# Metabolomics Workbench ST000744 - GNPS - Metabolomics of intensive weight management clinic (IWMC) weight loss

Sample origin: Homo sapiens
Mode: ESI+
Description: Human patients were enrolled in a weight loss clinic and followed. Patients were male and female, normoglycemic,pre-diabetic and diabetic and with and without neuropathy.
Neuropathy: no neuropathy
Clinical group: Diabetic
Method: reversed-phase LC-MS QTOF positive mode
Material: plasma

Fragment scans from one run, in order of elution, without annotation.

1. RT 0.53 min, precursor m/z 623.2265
- 219.1739 | 95
- 220.1783 | 66
- 325.0973 | 113
- 337.0941 | 58
- 376.9376 | 6
- 387.1851 | 10
- 388.1864 | 12
- 409.1646 | 12
- 425.1356 | 49
- 427.1388 | 20
- 453.1626 | 5
- 453.1812 | 6
- 623.2275 | 999

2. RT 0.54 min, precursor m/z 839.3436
- 425.1370 | 539
- 453.1679 | 999
- 839.3423 | 139

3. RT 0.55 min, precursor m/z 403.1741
- 119.0479 | 999
- 129.0481 | 62
- 129.0634 | 62
- 133.0674 | 45
- 249.1114 | 74
- 265.1087 | 326
- 267.1191 | 157
- 283.1197 | 577
- 303.0961 | 54
- 329.1256 | 57
- 357.2408 | 59
- 367.0157 | 135
- 373.1101 | 60
- 385.1729 | 341
- 386.2546 | 92
- 387.1748 | 279
- 387.1956 | 62
- 403.1774 | 967

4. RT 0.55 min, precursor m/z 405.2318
- 105.0703 | 258
- 106.0735 | 154
- 121.0643 | 190
- 122.0678 | 112
- 129.0537 | 34
- 147.0636 | 48
- 267.1212 | 79
- 268.1251 | 121
- 370.1728 | 43
- 387.1776 | 30
- 388.1844 | 999

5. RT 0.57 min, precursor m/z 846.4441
- 119.0855 | 122
- 135.0801 | 41
- 281.1387 | 97
- 397.2020 | 32
- 415.2116 | 999
- 432.2381 | 526
- 846.4439 | 226

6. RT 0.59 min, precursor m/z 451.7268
- 105.0700 | 49
- 133.0988 | 497
- 161.1306 | 243
- 209.1554 | 69
- 279.1691 | 80
- 283.1189 | 81
- 371.2889 | 692
- 381.2986 | 467
- 399.2909 | 574
- 399.3160 | 670
- 405.3379 | 193
- 416.3270 | 440
- 417.3026 | 538
- 435.2351 | 749
- 435.3191 | 999

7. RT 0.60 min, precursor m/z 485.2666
- 71.0620 | 334
- 124.9912 | 11
- 185.0114 | 11
- 283.1762 | 25
- 284.1718 | 16
- 371.3406 | 12
- 414.3021 | 33
- 425.1293 | 49
- 425.1716 | 12
- 425.1968 | 13
- 425.2404 | 11
- 450.3366 | 27
- 450.3585 | 27
- 467.3617 | 28
- 468.3525 | 46
- 468.3732 | 21
- 483.7441 | 26
- 485.2656 | 999

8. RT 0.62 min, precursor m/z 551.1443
- 453.1684 | 999
- 551.1432 | 146

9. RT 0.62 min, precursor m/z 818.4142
- 119.0851 | 96
- 281.1393 | 56
- 387.1811 | 313
- 404.2077 | 194
- 415.2119 | 999
- 432.2385 | 557
- 818.4131 | 399

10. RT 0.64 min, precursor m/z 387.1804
- 93.0710 | 18
- 105.0704 | 560
- 121.0646 | 97
- 147.0650 | 22
- 175.0139 | 150
- 231.0796 | 28
- 267.1241 | 51
- 275.0710 | 45
- 281.1023 | 22
- 331.1306 | 425
- 369.1694 | 22
- 387.1858 | 999

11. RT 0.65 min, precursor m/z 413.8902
- 88.1126 | 395
- 119.0842 | 623
- 133.0702 | 364
- 133.0940 | 243
- 135.0806 | 183
- 160.0852 | 67
- 209.0840 | 76
- 263.1287 | 597
- 341.1993 | 291
- 354.0327 | 99
- 361.2864 | 999
- 379.2811 | 205
- 397.0464 | 419
- 397.2573 | 524
- 397.2854 | 734

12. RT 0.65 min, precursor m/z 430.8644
- 105.0708 | 51
- 119.0876 | 102
- 120.0904 | 59
- 129.0568 | 46
- 133.0646 | 999
- 263.1315 | 33
- 269.1922 | 45
- 279.1250 | 203
- 297.1339 | 969
- 367.2912 | 64
- 377.2918 | 64
- 395.2978 | 290
- 413.1778 | 37
- 413.1985 | 34
- 413.3077 | 204
- 414.1967 | 112
- 414.2192 | 44
- 415.2147 | 129

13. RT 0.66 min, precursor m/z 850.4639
- 119.0852 | 151
- 120.0887 | 79
- 136.0847 | 40
- 282.1405 | 53
- 415.2101 | 292
- 416.2118 | 654
- 417.2167 | 852
- 418.2214 | 573
- 419.2212 | 272
- 432.2391 | 165
- 433.2413 | 381
- 434.2473 | 428
- 435.1823 | 60
- 435.2429 | 312
- 436.2477 | 154
- 437.1935 | 482
- 453.1678 | 58
- 850.4562 | 999

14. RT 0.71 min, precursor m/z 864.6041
- 119.0854 | 129
- 297.1375 | 140
- 298.1385 | 94
- 415.2122 | 999
- 416.2172 | 558
- 417.2201 | 300
- 431.2101 | 105
- 432.2373 | 524
- 433.2406 | 327
- 434.2481 | 144
- 437.1980 | 102
- 449.2326 | 118
- 450.1696 | 153
- 450.2402 | 82
- 450.2727 | 112
- 451.1527 | 243
- 453.1686 | 849
- 454.1683 | 164

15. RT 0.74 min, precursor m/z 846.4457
- 119.0861 | 111
- 135.0807 | 37
- 281.1392 | 94
- 397.2025 | 30
- 415.2117 | 999
- 432.2385 | 376
- 846.4429 | 169

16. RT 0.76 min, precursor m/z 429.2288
- 83.0521 | 23
- 105.0686 | 35
- 119.0870 | 402
- 133.1002 | 331
- 135.0811 | 28
- 149.0970 | 20
- 175.0140 | 23
- 257.0505 | 51
- 279.1241 | 25
- 309.1486 | 13
- 309.1788 | 25
- 313.1226 | 204
- 369.0027 | 48
- 369.1859 | 323
- 394.3036 | 45
- 411.3040 | 31
- 411.3424 | 54
- 429.2342 | 999

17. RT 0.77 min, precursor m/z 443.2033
- 59.0631 | 137
- 119.0847 | 999
- 120.0951 | 38
- 133.0692 | 54
- 135.0742 | 44
- 147.1168 | 183
- 291.1282 | 55
- 309.1331 | 101
- 309.1697 | 55
- 362.3036 | 37
- 383.0943 | 115
- 389.3363 | 167
- 390.3145 | 39
- 390.3314 | 39
- 407.2951 | 66
- 408.3294 | 121
- 425.3582 | 56
- 426.3674 | 40

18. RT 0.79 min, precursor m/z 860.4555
- 119.0857 | 71
- 133.1008 | 36
- 415.2134 | 260
- 429.2283 | 999
- 432.2376 | 103
- 437.1982 | 32
- 445.2508 | 33
- 446.2540 | 686
- 473.2708 | 32
- 860.4630 | 410

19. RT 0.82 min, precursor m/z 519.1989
- 119.0850 | 35
- 416.2144 | 131
- 437.1938 | 999
- 459.1764 | 230
- 502.2884 | 94
- 519.1977 | 264

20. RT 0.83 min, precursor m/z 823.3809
- 408.1858 | 37
- 409.1656 | 414
- 437.1939 | 999
- 438.1958 | 50
- 439.2054 | 39
- 453.1671 | 97
- 454.1692 | 56
- 455.1722 | 102
- 823.3813 | 711

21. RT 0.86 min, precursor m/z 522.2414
- 260.9933 | 49
- 337.0262 | 74
- 385.1625 | 42
- 393.0861 | 372
- 449.1492 | 999
- 505.2181 | 172
- 522.2418 | 250

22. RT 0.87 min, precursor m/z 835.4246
- 420.2016 | 46
- 421.2179 | 999
- 437.1955 | 637
- 835.4151 | 789

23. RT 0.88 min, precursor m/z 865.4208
- 437.1960 | 413
- 450.2001 | 30
- 451.1564 | 260
- 451.2106 | 999
- 453.1692 | 674
- 865.4084 | 768

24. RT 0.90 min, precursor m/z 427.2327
- 59.0631 | 185
- 119.0841 | 60
- 133.0645 | 7
- 133.0873 | 7
- 216.2020 | 7
- 230.2618 | 7
- 283.1744 | 18
- 325.1236 | 9
- 363.3206 | 22
- 373.3079 | 7
- 391.3237 | 11
- 391.3375 | 13
- 392.3484 | 7
- 409.3078 | 7
- 409.3243 | 17
- 410.3100 | 25
- 410.3284 | 52
- 427.2344 | 999

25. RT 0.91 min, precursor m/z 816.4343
- 119.0856 | 119
- 133.0655 | 88
- 135.0784 | 32
- 251.1291 | 485
- 281.1338 | 65
- 385.2030 | 408
- 402.2292 | 310
- 415.2141 | 999
- 432.2386 | 356
- 816.4342 | 570

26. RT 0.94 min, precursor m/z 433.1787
- 119.0854 | 364
- 120.0888 | 190
- 133.0635 | 50
- 135.0796 | 147
- 136.0838 | 80
- 281.1386 | 73
- 282.1403 | 117
- 415.2118 | 36
- 416.2148 | 999
- 433.1766 | 44

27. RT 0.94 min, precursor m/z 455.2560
- 59.0626 | 299
- 119.0849 | 33
- 120.0890 | 19
- 437.3417 | 10
- 438.2331 | 56
- 455.2541 | 999

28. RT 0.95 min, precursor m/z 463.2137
- 59.0625 | 137
- 257.0385 | 13
- 315.2610 | 10
- 329.2463 | 13
- 381.1111 | 45
- 381.1372 | 8
- 399.3232 | 11
- 403.1349 | 17
- 403.2110 | 27
- 409.3046 | 14
- 409.3190 | 13
- 417.3691 | 11
- 421.1883 | 17
- 422.1767 | 85
- 422.2149 | 11
- 427.3155 | 57
- 445.3282 | 44
- 463.2098 | 999

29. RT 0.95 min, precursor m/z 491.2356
- 59.0626 | 119
- 135.0828 | 9
- 161.1295 | 10
- 403.3584 | 47
- 413.3390 | 22
- 429.3687 | 10
- 431.1913 | 19
- 431.2469 | 19
- 432.2279 | 14
- 437.3438 | 46
- 438.3441 | 10
- 455.3595 | 56
- 456.2523 | 30
- 456.3593 | 22
- 473.3618 | 121
- 473.3863 | 19
- 474.3745 | 10
- 491.2290 | 999

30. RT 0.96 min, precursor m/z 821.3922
- 407.1824 | 850
- 423.1593 | 45
- 437.1942 | 999
- 453.1707 | 201
- 479.2396 | 58
- 821.3866 | 683
